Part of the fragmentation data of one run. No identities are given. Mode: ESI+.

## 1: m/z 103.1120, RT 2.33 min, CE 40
<peaks>
• 100.0251 [316]
• 95.0496 [677]
• 84.9602 [368]
• 82.0141 [293]
• 77.0480 [85]
• 77.0392 [439]
• 71.0296 [999]
• 62.0244 [291]
• 61.0111 [126]
• 60.0815 [582]
• 58.0657 [323]
• 53.0393 [372]
• 53.0029 [109]
</peaks>

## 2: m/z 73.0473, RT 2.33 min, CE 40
<peaks>
• 73.0473 [704]
• 71.5302 [106]
• 71.0295 [999]
• 62.9900 [50]
• 62.5251 [47]
• 62.0243 [368]
• 61.0109 [131]
• 58.0420 [46]
• 57.0341 [43]
• 56.0581 [65]
• 56.0503 [85]
• 55.0548 [863]
• 55.0181 [30]
• 53.0389 [42]
</peaks>

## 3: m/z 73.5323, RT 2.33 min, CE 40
<peaks>
• 72.0282 [113]
• 71.5302 [181]
• 71.0295 [999]
• 63.0231 [38]
• 62.9904 [26]
• 62.5250 [67]
• 62.0243 [473]
• 61.0110 [165]
• 58.0419 [27]
• 57.0341 [55]
• 56.0582 [93]
• 56.0501 [141]
• 55.0548 [834]
• 55.0184 [46]
• 53.0391 [38]
</peaks>

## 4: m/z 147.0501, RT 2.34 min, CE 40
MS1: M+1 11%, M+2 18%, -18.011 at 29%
<peaks>
• 119.0854 [916]
• 119.0495 [857]
• 91.0547 [999]
• 84.0807 [902]
• 84.0446 [982]
• 67.9408 [652]
</peaks>

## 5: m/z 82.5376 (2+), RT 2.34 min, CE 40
<peaks>
• 118.0354 [12]
• 102.0227 [13]
• 101.0255 [21]
• 100.0245 [125]
• 82.5374 [13]
• 80.0349 [39]
• 78.0374 [15]
• 72.0282 [141]
• 71.5302 [186]
• 71.0295 [999]
• 63.0228 [45]
• 62.5250 [69]
• 62.0243 [425]
• 55.0548 [96]
• 50.5168 [14]
</peaks>

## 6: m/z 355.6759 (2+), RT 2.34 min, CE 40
<peaks>
• 639.3011 [34]
• 411.1739 [44]
• 355.6762 [131]
• 348.2069 [46]
• 320.6586 [188]
• 320.1583 [666]
• 318.1596 [45]
• 311.1529 [132]
• 286.0081 [49]
• 285.0078 [127]
• 282.6413 [93]
• 279.1482 [37]
• 268.9789 [81]
• 258.1429 [34]
• 251.1502 [191]
• 239.1137 [67]
• 234.1263 [51]
• 233.1390 [42]
• 191.0666 [52]
• 169.0980 [86]
• 166.0962 [42]
• 166.0611 [60]
• 161.0966 [34]
• 141.1021 [165]
• 136.0616 [56]
• 111.0726 [36]
• 110.0714 [806]
• 110.0238 [40]
• 91.0583 [138]
• 86.0968 [84]
• 84.0812 [55]
• 84.0448 [48]
• 74.0605 [116]
• 73.0471 [302]
• 71.0694 [54]
• 70.0655 [999]
</peaks>

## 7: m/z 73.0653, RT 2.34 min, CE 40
<peaks>
• 73.0652 [440]
• 71.5301 [121]
• 71.0295 [999]
• 62.9899 [41]
• 62.5251 [35]
• 62.0243 [357]
• 61.0110 [172]
• 58.0420 [41]
• 57.5907 [23]
• 57.0340 [39]
• 56.0581 [91]
• 56.0501 [92]
• 55.0548 [892]
• 55.0183 [48]
• 53.0392 [44]
• 50.5165 [39]
</peaks>

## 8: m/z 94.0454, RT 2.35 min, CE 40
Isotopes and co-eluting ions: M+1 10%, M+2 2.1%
<peaks>
• 83.0151 [11]
• 82.0143 [67]
• 80.0347 [41]
• 78.0374 [12]
• 77.0388 [13]
• 72.0283 [119]
• 71.0295 [999]
• 67.0547 [42]
• 63.0229 [45]
• 62.0243 [441]
• 55.0548 [11]
• 53.0390 [11]
• 53.0195 [16]
</peaks>

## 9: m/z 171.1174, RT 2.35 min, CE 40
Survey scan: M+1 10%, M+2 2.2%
<peaks>
• 171.1169 [46]
• 154.0348 [11]
• 148.0512 [15]
• 135.0738 [16]
• 130.0172 [32]
• 129.0200 [33]
• 126.1151 [78]
• 125.1119 [999]
• 124.1058 [166]
• 112.0798 [13]
• 112.0057 [14]
• 111.0098 [13]
• 108.0847 [14]
• 107.0791 [33]
• 107.0004 [50]
• 106.0733 [27]
• 106.0044 [52]
• 105.0033 [24]
• 88.9901 [53]
• 87.9938 [70]
• 86.9930 [29]
• 84.0122 [13]
• 72.0443 [11]
• 70.9803 [46]
• 69.9833 [49]
• 68.9826 [22]
• 67.0546 [12]
</peaks>

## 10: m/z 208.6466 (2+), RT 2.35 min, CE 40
<peaks>
• 288.2019 [133]
• 268.1398 [203]
• 260.1984 [147]
• 202.9788 [89]
• 184.9701 [201]
• 179.9952 [96]
• 156.9744 [220]
• 149.0596 [671]
• 149.0239 [238]
• 147.1121 [480]
• 138.9634 [119]
• 130.1062 [95]
• 130.0860 [468]
• 129.1019 [948]
• 112.0874 [220]
• 110.0722 [103]
• 107.0496 [89]
• 96.0816 [88]
• 95.0849 [93]
• 86.0967 [894]
• 84.0813 [444]
• 84.0448 [385]
• 72.0812 [999]
• 70.0657 [382]
• 55.0548 [107]
</peaks>

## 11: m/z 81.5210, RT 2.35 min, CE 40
<peaks>
• 79.0545 [73]
• 78.0371 [12]
• 71.0295 [999]
• 62.0243 [447]
• 56.9653 [25]
• 53.0390 [19]
• 53.0192 [16]
</peaks>

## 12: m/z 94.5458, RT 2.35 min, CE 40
<peaks>
• 84.0115 [13]
• 83.0155 [11]
• 82.0143 [77]
• 80.0349 [42]
• 77.0391 [25]
• 72.0283 [198]
• 71.0295 [999]
• 67.0549 [54]
• 63.0229 [75]
• 62.0243 [376]
• 55.0548 [14]
• 53.0392 [14]
• 53.0195 [13]
</peaks>

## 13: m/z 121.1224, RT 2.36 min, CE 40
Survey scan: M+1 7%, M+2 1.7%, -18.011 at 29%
<peaks>
• 107.0733 [152]
• 104.0580 [999]
• 103.0535 [155]
• 93.0705 [293]
• 93.0580 [103]
• 65.0392 [229]
</peaks>

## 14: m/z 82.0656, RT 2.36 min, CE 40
<peaks>
• 80.0349 [35]
• 78.0371 [12]
• 71.0295 [999]
• 62.0243 [479]
• 56.9652 [23]
• 55.0547 [72]
• 53.0191 [16]
</peaks>

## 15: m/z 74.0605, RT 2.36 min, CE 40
<peaks>
• 74.0604 [999]
• 72.0283 [60]
• 71.5300 [71]
• 71.0295 [403]
• 63.0230 [19]
• 62.5248 [29]
• 62.0242 [139]
• 60.6739 [10]
• 58.0294 [14]
• 57.0341 [55]
• 56.9652 [26]
• 56.0581 [20]
• 56.0499 [44]
</peaks>

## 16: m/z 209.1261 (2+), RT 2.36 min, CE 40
<peaks>
• 268.1420 [153]
• 260.1944 [102]
• 240.1470 [85]
• 192.0967 [67]
• 149.0224 [205]
• 147.1135 [503]
• 130.0858 [330]
• 129.1020 [946]
• 122.8771 [68]
• 112.0864 [111]
• 106.0859 [148]
• 98.5762 [75]
• 86.0969 [691]
• 84.0809 [526]
• 84.0445 [277]
• 80.0748 [74]
• 73.5296 [60]
• 73.0843 [85]
• 72.0812 [999]
• 70.0656 [378]
• 69.0699 [79]
• 55.0548 [94]
</peaks>

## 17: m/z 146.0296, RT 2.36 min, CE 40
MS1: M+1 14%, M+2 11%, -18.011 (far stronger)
<peaks>
• 119.0501 [740]
• 105.0039 [993]
• 91.0547 [886]
• 86.9929 [958]
• 84.0815 [999]
</peaks>

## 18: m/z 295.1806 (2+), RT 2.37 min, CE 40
<peaks>
• 460.8719 [42]
• 376.2593 [182]
• 375.2599 [924]
• 303.0515 [60]
• 288.2289 [86]
• 216.0954 [49]
• 215.1033 [126]
• 200.3305 [51]
• 199.6004 [40]
• 189.1589 [101]
• 188.1089 [65]
• 187.1069 [999]
• 169.0975 [54]
• 159.1121 [296]
• 142.0855 [205]
• 130.0862 [144]
• 129.1012 [84]
• 127.0863 [130]
• 120.0806 [160]
• 88.0394 [105]
• 87.0556 [52]
• 86.0966 [118]
• 84.0811 [310]
• 84.0446 [66]
• 72.0812 [795]
• 70.0659 [254]
• 69.5580 [41]
• 67.5730 [37]
• 65.1043 [36]
• 60.1185 [37]
• 60.0813 [108]
• 60.0447 [49]
• 55.0547 [87]
</peaks>

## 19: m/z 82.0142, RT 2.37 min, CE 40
<peaks>
• 82.0140 [117]
• 80.0346 [35]
• 71.0295 [999]
• 62.0243 [501]
• 56.9652 [21]
• 55.0548 [76]
• 53.0191 [16]
</peaks>

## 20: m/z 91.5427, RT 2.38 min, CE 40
<peaks>
• 82.0137 [167]
• 74.0481 [51]
• 73.0472 [999]
• 72.9373 [220]
• 71.0293 [184]
• 65.0391 [299]
• 56.9651 [111]
</peaks>

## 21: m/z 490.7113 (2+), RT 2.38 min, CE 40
<peaks>
• 777.3201 [32]
• 776.3204 [85]
• 604.2715 [55]
• 587.2515 [30]
• 515.2595 [25]
• 490.7129 [129]
• 482.2041 [74]
• 481.7064 [61]
• 462.2008 [45]
• 386.8593 [25]
• 262.1178 [37]
• 229.0932 [26]
• 227.1156 [58]
• 205.0969 [177]
• 197.1006 [23]
• 190.0822 [30]
• 178.1049 [72]
• 177.1020 [683]
• 173.0563 [57]
• 133.0605 [132]
• 129.1004 [27]
• 127.0502 [42]
• 121.0844 [77]
• 120.1008 [38]
• 120.0807 [999]
• 115.0864 [48]
• 115.0499 [26]
• 112.0865 [33]
• 110.0716 [29]
• 88.0395 [37]
• 87.0556 [65]
• 86.0968 [29]
• 84.0809 [26]
• 84.0448 [31]
• 72.0814 [25]
• 70.0655 [175]
</peaks>

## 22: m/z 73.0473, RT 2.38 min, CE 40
<peaks>
• 73.0472 [859]
• 71.5304 [145]
• 71.2160 [27]
• 71.0295 [999]
• 62.9904 [55]
• 62.5250 [26]
• 62.0244 [356]
• 61.0111 [166]
• 60.9582 [24]
• 58.0416 [34]
• 57.0340 [48]
• 56.0582 [58]
• 56.0501 [102]
• 55.0547 [785]
• 55.0183 [52]
• 53.0390 [42]
</peaks>

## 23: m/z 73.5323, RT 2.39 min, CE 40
<peaks>
• 72.0281 [115]
• 71.5302 [218]
• 71.0296 [999]
• 62.9899 [44]
• 62.5252 [74]
• 62.0243 [420]
• 61.0108 [186]
• 57.0341 [61]
• 56.0579 [85]
• 56.0501 [103]
• 55.0548 [750]
• 55.0186 [31]
• 53.0391 [37]
</peaks>

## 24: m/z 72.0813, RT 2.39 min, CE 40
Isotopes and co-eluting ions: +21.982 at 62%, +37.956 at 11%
<peaks>
• 72.0812 [694]
• 62.9900 [16]
• 61.0108 [77]
• 58.0421 [20]
• 57.0579 [169]
• 56.0580 [19]
• 56.0500 [23]
• 55.0548 [999]
• 55.0186 [34]
• 53.0389 [42]
</peaks>

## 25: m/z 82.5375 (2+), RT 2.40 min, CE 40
<peaks>
• 118.0350 [14]
• 102.0224 [10]
• 101.0254 [16]
• 100.0245 [122]
• 82.5377 [18]
• 80.0348 [40]
• 78.0378 [18]
• 72.0282 [143]
• 71.5302 [188]
• 71.0295 [999]
• 63.0229 [48]
• 62.5250 [75]
• 62.0243 [406]
• 55.0548 [119]
• 53.0196 [14]
• 50.5164 [19]
</peaks>

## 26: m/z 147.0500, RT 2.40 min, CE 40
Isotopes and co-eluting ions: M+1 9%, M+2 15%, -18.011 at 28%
<peaks>
• 147.0465 [402]
• 119.0503 [409]
• 105.0030 [549]
• 91.0542 [732]
• 86.9931 [573]
• 84.0806 [751]
• 84.0449 [999]
</peaks>

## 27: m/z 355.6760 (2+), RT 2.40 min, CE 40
<peaks>
• 461.0395 [87]
• 363.0628 [79]
• 355.6805 [153]
• 320.6627 [160]
• 320.1583 [575]
• 318.1553 [53]
• 311.1582 [57]
• 286.0121 [53]
• 285.0109 [166]
• 282.6445 [81]
• 268.9813 [113]
• 251.1492 [103]
• 234.1244 [55]
• 172.3403 [43]
• 169.0966 [76]
• 166.0599 [50]
• 154.4566 [41]
• 147.0276 [39]
• 141.1029 [129]
• 137.0662 [50]
• 136.0614 [999]
• 115.5241 [43]
• 115.1232 [37]
• 110.0712 [725]
• 106.7542 [44]
• 91.0576 [155]
• 86.0966 [70]
• 84.0809 [98]
• 84.0447 [61]
• 80.0828 [43]
• 74.0608 [66]
• 73.0471 [380]
• 70.0656 [899]
</peaks>

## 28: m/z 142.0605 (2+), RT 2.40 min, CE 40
<peaks>
• 188.0782 [445]
• 170.0677 [253]
• 158.0669 [272]
• 153.0554 [113]
• 148.0457 [123]
• 140.0567 [113]
• 133.0557 [157]
• 131.0563 [291]
• 130.5537 [406]
• 125.0160 [171]
• 121.5489 [362]
• 119.9897 [170]
• 117.0413 [103]
• 116.5562 [111]
• 113.9638 [978]
• 112.5428 [227]
• 109.5489 [139]
• 103.9301 [102]
• 100.0254 [133]
• 97.9696 [198]
• 97.1018 [134]
• 95.0506 [134]
• 90.9488 [125]
• 86.0977 [132]
• 82.0148 [153]
• 80.1479 [121]
• 72.9381 [226]
• 64.8839 [96]
• 63.5853 [96]
• 58.9988 [172]
• 56.9427 [579]
• 55.0555 [160]
• 55.0183 [999]
• 50.8278 [95]
</peaks>

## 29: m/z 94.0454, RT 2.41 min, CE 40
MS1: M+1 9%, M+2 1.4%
<peaks>
• 82.0142 [64]
• 80.0346 [31]
• 77.0394 [14]
• 72.0282 [120]
• 71.0295 [999]
• 67.0545 [37]
• 63.0230 [53]
• 62.0243 [410]
• 55.0549 [11]
• 53.0392 [15]
</peaks>

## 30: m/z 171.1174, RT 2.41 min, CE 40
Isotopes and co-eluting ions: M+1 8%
<peaks>
• 171.1178 [54]
• 149.0475 [10]
• 148.0515 [24]
• 135.0734 [21]
• 130.0172 [49]
• 129.0202 [53]
• 126.1154 [74]
• 125.1120 [999]
• 124.1057 [177]
• 112.0802 [14]
• 112.0066 [17]
• 111.0096 [22]
• 109.1017 [15]
• 107.0795 [31]
• 107.0010 [58]
• 106.0729 [22]
• 106.0041 [63]
• 105.0038 [32]
• 102.0219 [13]
• 97.0951 [11]
• 88.9903 [77]
• 87.9940 [87]
• 86.9926 [37]
• 86.0969 [14]
• 84.0121 [11]
• 83.0156 [15]
• 82.0139 [13]
• 70.9799 [55]
• 69.9834 [65]
• 69.0703 [15]
• 68.9831 [28]
• 67.0545 [10]
</peaks>

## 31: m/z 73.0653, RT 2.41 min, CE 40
<peaks>
• 73.0653 [342]
• 71.5301 [139]
• 71.0295 [999]
• 62.9901 [48]
• 62.5251 [51]
• 62.0243 [390]
• 61.2813 [23]
• 61.0109 [161]
• 61.0047 [31]
• 58.0419 [34]
• 57.0341 [39]
• 56.0583 [68]
• 56.0503 [101]
• 55.0548 [815]
• 55.0183 [27]
• 53.0393 [40]
</peaks>

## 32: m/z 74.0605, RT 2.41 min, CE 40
<peaks>
• 74.0604 [999]
• 72.0281 [50]
• 71.5303 [59]
• 71.0295 [383]
• 63.0230 [17]
• 62.5248 [20]
• 62.0243 [140]
• 58.0291 [12]
• 57.0340 [63]
• 56.9655 [30]
• 56.0580 [11]
• 56.0500 [43]
</peaks>

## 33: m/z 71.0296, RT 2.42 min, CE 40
<peaks>
• 71.0295 [671]
• 66.4300 [41]
• 62.5247 [51]
• 62.0245 [241]
• 57.0578 [265]
• 55.0547 [999]
• 53.0027 [85]
</peaks>

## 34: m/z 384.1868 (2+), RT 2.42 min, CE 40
<peaks>
• 639.3103 [39]
• 429.1702 [67]
• 411.1639 [30]
• 348.2038 [60]
• 321.1602 [85]
• 320.6583 [345]
• 320.1578 [999]
• 311.6483 [29]
• 311.1527 [91]
• 282.6415 [133]
• 279.1454 [31]
• 252.0701 [163]
• 251.1505 [110]
• 239.1137 [62]
• 234.1230 [31]
• 195.0875 [47]
• 191.0665 [37]
• 183.1495 [51]
• 166.0960 [43]
• 166.0612 [57]
• 162.0776 [37]
• 138.0658 [28]
• 136.0609 [48]
• 129.1011 [45]
• 129.0655 [242]
• 111.0754 [52]
• 110.0714 [789]
• 101.0711 [560]
• 86.0971 [35]
• 84.0815 [46]
• 84.0448 [32]
• 83.0606 [57]
• 74.0605 [97]
• 71.0687 [36]
• 70.0655 [826]
• 56.0506 [35]
</peaks>

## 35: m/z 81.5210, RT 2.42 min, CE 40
<peaks>
• 79.0546 [99]
• 78.0374 [11]
• 71.0295 [999]
• 62.0243 [423]
• 56.9653 [23]
• 53.0393 [28]
• 53.0194 [12]
</peaks>

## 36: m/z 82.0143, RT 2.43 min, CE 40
<peaks>
• 82.0141 [126]
• 80.0348 [37]
• 71.0295 [999]
• 62.0243 [494]
• 56.9654 [20]
• 55.0548 [108]
• 53.0193 [11]
</peaks>

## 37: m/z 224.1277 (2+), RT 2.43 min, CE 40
<peaks>
• 229.0036 [19]
• 227.0366 [28]
• 226.0441 [54]
• 224.1278 [999]
• 221.4936 [17]
• 166.0574 [21]
• 165.0543 [365]
• 129.3073 [15]
• 129.1015 [24]
• 124.9195 [14]
• 121.0840 [150]
• 121.0645 [172]
• 120.0806 [165]
• 119.0493 [46]
• 103.0544 [35]
• 95.0489 [23]
• 94.0730 [32]
• 93.0701 [420]
• 91.0544 [92]
• 86.0962 [29]
• 84.0805 [41]
• 79.0550 [117]
• 77.0387 [20]
• 70.0654 [47]
• 69.0705 [19]
• 64.7301 [21]
• 60.0809 [58]
• 58.0657 [92]
• 53.9003 [15]
</peaks>

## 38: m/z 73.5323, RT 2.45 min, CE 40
<peaks>
• 72.0283 [104]
• 71.5305 [141]
• 71.0296 [999]
• 63.0231 [45]
• 62.9903 [41]
• 62.5252 [32]
• 62.0244 [388]
• 61.0110 [217]
• 57.0343 [43]
• 56.0582 [75]
• 56.0501 [102]
• 55.0548 [723]
• 55.0187 [46]
</peaks>

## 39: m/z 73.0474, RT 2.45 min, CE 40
<peaks>
• 73.0473 [999]
• 71.5304 [99]
• 71.0296 [928]
• 62.9906 [62]
• 62.0244 [397]
• 61.0111 [219]
• 58.0420 [36]
• 57.0342 [39]
• 56.0581 [89]
• 56.0500 [113]
• 55.0548 [861]
• 55.0184 [54]
</peaks>

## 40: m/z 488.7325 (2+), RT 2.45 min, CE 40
<peaks>
• 861.3911 [78]
• 488.7341 [332]
• 479.7333 [90]
• 422.1940 [95]
• 197.1005 [73]
• 195.0765 [49]
• 184.0740 [70]
• 173.0920 [395]
• 169.1085 [46]
• 151.1818 [41]
• 147.3652 [44]
• 136.0762 [116]
• 130.2028 [56]
• 129.1013 [61]
• 117.0744 [82]
• 116.0709 [999]
• 115.0502 [63]
• 114.6794 [44]
• 86.0968 [93]
• 84.0807 [127]
• 84.0443 [53]
• 72.0811 [45]
• 70.0656 [747]
</peaks>

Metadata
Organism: Homo sapiens
Instrument: Thermo Q Exactive HF-X Orbitrap
Study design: Untargeted metabolomics of ferroptosis-resistant gastric cancer cells (SNU-668, Erastin-resistant) with ESRP1 knocked down by shRNA versus non-targeting control shRNA. The study asks how loss of ESRP1 changes cell metabolism.
Genotype: non-targeting control shRNA
Material: gastric cancer cells
Strain: SNU-668 Erastin-resistant
Method: positive ion mode
Sample: sample source: NC5
Dataset: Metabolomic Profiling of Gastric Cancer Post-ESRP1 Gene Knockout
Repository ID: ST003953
